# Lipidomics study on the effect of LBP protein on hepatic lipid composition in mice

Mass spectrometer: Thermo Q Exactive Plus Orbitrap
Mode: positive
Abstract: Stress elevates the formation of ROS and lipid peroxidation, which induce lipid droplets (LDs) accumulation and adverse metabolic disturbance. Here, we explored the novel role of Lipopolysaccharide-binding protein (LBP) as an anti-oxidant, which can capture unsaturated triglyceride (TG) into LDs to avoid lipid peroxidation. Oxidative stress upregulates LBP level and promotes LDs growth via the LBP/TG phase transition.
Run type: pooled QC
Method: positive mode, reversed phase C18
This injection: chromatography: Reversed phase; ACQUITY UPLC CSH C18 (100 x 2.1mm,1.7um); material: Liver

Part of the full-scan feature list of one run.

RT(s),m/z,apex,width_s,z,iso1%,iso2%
873,203.1665,9.5e6,7,2,19,-
873,962.7793,6.1e6,5,1,67,-
873,203.4172,5.6e6,7,-,-,-
873,509.3620,5.5e6,7,1,49,-
873,853.6788,5.4e6,8,-,-,-
873,882.7285,3.7e6,5,1,50,-
873,387.2518,3.0e6,5,1,21,-
873,896.7394,2.9e6,10,1,81,-
873,781.6121,2.6e6,5,1,35,-
873,739.5638,2.1e6,5,1,54,-
873,413.2677,1.9e6,5,-,-,-
873,727.5645,1.7e6,7,1,59,-
873,617.4558,1.7e6,5,-,-,-
873,341.3196,1.7e6,5,-,-,-
873,792.5512,1.4e6,11,1,67,-
873,823.6573,1.2e6,6,-,-,-
873,210.1741,1.2e6,6,-,-,-
873,783.5714,1.2e6,10,-,-,-
873,367.3350,1.0e6,7,-,-,-
873,210.4193,1.0e6,8,-,-,-
873,465.4448,9.2e5,4,-,-,-
874,301.2216,1.3e6,8,-,-,-
875,956.7881,1.2e6,13,-,-,-
876,834.7155,5.5e6,7,1,48,-
876,866.7745,2.4e6,6,1,49,-
877,664.6597,1.5e7,6,1,49,-
877,860.7301,5.9e6,15,1,66,-
877,945.6914,5.7e6,6,1,70,25
877,646.6486,5.1e6,6,1,45,-
877,895.7348,3.8e6,13,-,-,-
877,972.7689,3.4e6,6,1,59,-
877,961.6658,1.8e6,5,1,52,-
877,970.7744,1.5e6,5,-,-,-
877,1024.8319,1.4e6,6,-,-,-
877,1438.9704,1.3e6,13,1,80,-
877,977.7234,1.1e6,6,-,-,-
879,652.6596,1.6e7,5,1,38,9
879,882.7583,1.9e6,6,-,-,-
879,855.7411,1.7e6,15,-,-,-
879,897.7678,1.5e6,6,-,-,-
879,552.4885,1.1e6,6,-,-,-
879,994.7670,1.0e6,12,-,-,-
879,986.7769,9.1e5,10,-,-,-
880,213.1634,6.5e6,6,-,-,-
880,553.4968,4.2e6,6,1,32,-
880,843.6474,4.2e6,7,1,53,-
880,793.6302,4.1e6,21,-,-,-
880,201.1635,3.7e6,6,-,-,-
880,995.7090,2.7e6,6,1,71,-
880,1016.7686,2.6e6,6,1,66,-
880,227.1789,2.4e6,5,-,-,-
880,622.6491,1.9e6,5,1,42,-
880,1018.7810,1.9e6,10,-,-,-
880,1488.9872,1.8e6,12,1,105,-
880,958.7477,1.7e6,6,1,53,-
880,921.7524,1.7e6,34,-,-,-
880,214.1715,1.3e6,8,-,-,-
880,952.7367,1.1e6,7,-,-,-
881,819.6469,7.5e6,7,1,56,22
881,1464.9876,7.1e6,17,1,98,-
881,919.6793,3.4e6,7,1,61,-
881,876.7062,2.5e6,10,1,66,-
881,835.6200,1.8e6,6,-,-,-
881,1447.9623,1.7e6,15,1,90,57
881,828.7020,8.6e5,13,-,-,-
882,767.6148,7.5e6,7,1,45,15
882,934.7438,2.5e6,12,1,67,-
882,832.7391,2.0e6,8,1,68,18
882,784.5864,1.4e6,11,-,-,-
882,783.5858,1.3e6,4,-,-,-
883,832.7009,5.0e6,7,1,65,-
883,1096.3229,4.9e6,7,1,95,-
883,846.7539,4.3e6,7,1,61,-
883,960.7586,1.6e6,8,1,64,-
883,882.7146,1.1e6,11,1,75,-
883,809.6051,9.1e5,18,-,-,-
884,1515.0033,1.4e7,11,1,98,47
884,1081.3068,1.1e7,7,-,-,-
884,869.6616,5.7e6,16,1,69,-
884,1095.3223,4.2e6,7,-,-,-
884,1497.9756,3.3e6,11,1,104,43
884,301.2269,2.5e6,6,-,-,-
884,818.7139,2.0e6,12,1,24,-
884,885.6353,2.0e6,12,1,66,-
884,1099.3199,1.9e6,6,1,44,-
884,264.0699,1.9e6,5,-,-,-
884,263.5702,1.8e6,5,-,-,-
884,263.8203,1.8e6,5,2,51,-
884,724.6444,1.4e6,11,1,59,-
884,1519.9562,1.2e6,8,1,95,47
884,946.8383,1.1e6,22,-,-,-
884,557.4557,9.0e5,11,-,-,-
886,888.7058,1.6e7,7,1,59,-
886,646.6491,9.9e6,6,1,50,12
886,872.7701,4.1e6,36,1,64,-
886,858.7146,3.8e6,7,1,44,-
886,894.7432,3.4e6,12,-,-,-
886,850.6907,3.3e6,7,1,43,-
886,647.5032,3.0e6,15,1,46,-
886,948.8005,2.9e6,15,1,93,-
886,794.6362,2.8e6,16,-,-,-
886,800.6752,2.5e6,23,1,61,-
886,858.7567,1.5e6,22,1,70,-
886,216.1733,1.1e6,13,-,-,-
887,750.6594,5.7e6,7,1,49,16
887,765.7797,1.8e6,5,-,-,-
887,686.6421,1.4e6,6,-,-,-
887,751.7642,1.3e6,7,-,-,-
888,972.7693,5.0e6,6,1,61,-
888,977.7247,1.0e6,5,-,-,-
888,836.6219,1.0e6,13,-,-,-
888,874.7255,9.2e5,6,-,-,-
889,776.6750,5.6e6,23,1,55,29
889,898.7860,4.8e6,24,1,58,-
889,844.7283,3.3e6,25,1,29,-
889,884.7731,2.3e6,23,1,64,-
891,917.7954,5.1e6,10,1,71,-
891,895.6776,3.9e6,13,1,63,-
891,920.8212,1.5e6,17,-,-,-
891,911.6505,1.3e6,13,1,56,31
891,901.8015,1.1e6,28,-,-,-
891,765.5759,9.4e5,31,-,-,-
892,972.8541,2.9e6,10,1,70,30
892,810.7168,1.4e6,6,-,-,-
892,859.6197,1.3e6,9,1,50,-
892,821.7017,8.8e5,5,-,-,-
893,888.7625,1.6e7,12,1,63,-
893,995.7875,1.1e7,6,1,46,9
893,971.7086,7.7e6,5,1,63,23
893,1050.8473,3.7e6,5,1,66,24
893,902.7214,2.8e6,9,1,55,-
893,1036.8325,2.4e6,5,1,62,-
893,987.6836,2.2e6,6,1,78,-
893,958.8432,1.8e6,11,1,61,-
893,241.6845,1.6e6,6,-,-,-
893,1541.0183,1.3e6,6,1,76,48
893,911.7899,1.2e6,6,-,-,-
893,241.9355,1.1e6,7,-,-,-
893,1022.8151,9.3e5,6,1,71,-
893,970.8378,9.0e5,13,-,-,-
893,929.7912,8.4e5,13,-,-,-
895,886.7457,9.8e6,6,1,55,-
895,1042.7845,9.8e6,6,1,77,67
895,942.8082,8.5e6,7,1,55,-
895,845.6608,6.2e6,9,1,48,18
895,925.8029,3.6e6,14,1,34,-
895,998.8732,3.2e6,7,1,60,-
895,941.7955,3.0e6,35,-,-,-
895,984.8590,2.0e6,7,1,59,-
895,1021.7250,1.9e6,5,-,-,-
895,578.6223,1.4e6,5,-,-,-
895,861.6353,1.2e6,15,1,75,-
895,894.8020,9.0e5,25,1,47,-
896,1414.9721,4.1e6,10,1,95,41
896,1518.0174,3.0e6,19,1,45,-
896,980.8273,1.5e6,6,1,68,-
897,369.3507,1.1e7,6,1,34,-
897,680.5978,3.9e6,6,1,53,-
897,936.8046,3.7e6,8,1,63,-
897,871.6772,3.5e6,8,1,58,24
897,635.5400,3.0e6,6,-,-,-
897,836.7315,2.9e6,8,1,75,-
897,623.5033,2.6e6,10,1,63,-
897,974.8150,2.6e6,16,1,78,-
897,249.1843,2.1e6,6,-,-,-
897,960.8065,1.7e6,13,1,77,-
897,994.8418,1.7e6,7,1,68,-
897,887.6507,1.5e6,5,-,-,-
897,736.6590,1.3e6,5,-,-,-
897,931.7485,9.5e5,9,-,-,-
898,573.4865,1.2e7,8,1,38,-
898,1491.0034,1.1e7,8,1,98,41
898,990.7528,8.1e6,6,1,72,-
898,921.6920,5.6e6,13,1,64,20
898,1474.9756,2.5e6,12,-,-,-
898,1445.9393,2.4e6,7,1,99,-
898,937.6667,1.6e6,13,1,93,33
898,783.5716,1.4e6,34,-,-,-
898,968.8213,1.3e6,16,-,-,-
898,1397.9451,1.3e6,10,1,73,-
898,222.6770,1.1e6,15,-,-,-
899,1423.9612,1.0e7,7,1,102,42
899,1000.8329,4.5e6,10,1,84,27
899,986.8182,4.0e6,6,1,69,33
899,229.1806,2.4e6,8,2,21,-
899,229.4314,1.5e6,11,-,-,-
899,571.4706,1.4e6,8,-,-,-
899,229.1877,1.4e6,12,-,-,-
899,229.4384,9.7e5,11,-,-,-
900,826.6906,8.1e6,7,1,53,-
900,884.7296,6.3e6,23,1,62,-
900,892.7901,4.3e6,30,1,61,-
900,910.7879,2.8e6,19,-,-,-
900,921.8270,8.5e5,15,-,-,-
902,857.7421,9.1e5,11,-,-,-
902,210.4241,8.8e5,17,-,-,-
903,1471.9499,7.4e6,13,1,92,-
903,862.7457,5.5e6,20,1,51,-
903,934.7472,4.8e6,6,1,66,-
903,961.7662,1.5e6,9,-,-,-
